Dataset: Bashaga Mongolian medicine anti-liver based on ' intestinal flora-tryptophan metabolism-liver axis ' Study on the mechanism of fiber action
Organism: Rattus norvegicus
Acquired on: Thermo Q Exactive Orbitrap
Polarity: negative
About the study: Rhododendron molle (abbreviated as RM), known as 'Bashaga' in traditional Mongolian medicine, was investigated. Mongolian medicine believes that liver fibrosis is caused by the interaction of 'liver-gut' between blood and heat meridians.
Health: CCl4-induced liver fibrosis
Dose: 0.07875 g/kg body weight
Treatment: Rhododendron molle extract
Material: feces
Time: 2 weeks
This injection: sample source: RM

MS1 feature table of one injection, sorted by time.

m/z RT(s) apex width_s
407.2802 486 4.8e4 13
138.8590 486 3.7e4 19
566.2449 486 3.5e4 22
277.1809 486 3.0e4 9
504.2708 488 2.3e5 9
417.3012 488 1.9e5 9
489.3222 488 1.8e5 11
536.2082 488 1.7e5 9
725.3969 488 1.0e5 9
521.2604 488 8.6e4 20
157.8619 488 7.7e4 85
724.9092 488 7.0e4 52
451.3066 488 5.6e4 59
425.2311 488 5.3e4 9
605.2771 488 4.9e4 11
242.8872 488 3.7e4 17
353.2697 490 4.7e5 15
221.1542 490 2.2e5 7
205.8391 490 2.1e5 59
207.8361 490 2.0e5 91
464.3462 490 1.0e5 28
217.8650 490 9.8e4 46
435.3115 490 9.3e4 15
453.2654 490 4.4e4 17
467.2789 490 3.8e4 13
477.3052 490 3.7e4 43
461.3274 493 4.2e5 13
451.3433 493 3.8e5 9
698.9101 493 3.4e5 50
335.2592 493 3.3e5 9
419.2804 493 1.6e5 17
623.4526 493 1.4e5 72
525.3201 493 1.3e5 9
447.3482 493 1.2e5 13
514.3383 493 8.9e4 11
515.3051 493 7.7e4 13
494.3571 493 5.3e4 13
269.2123 493 5.3e4 11
579.2899 493 5.3e4 39
513.3095 493 4.9e4 54
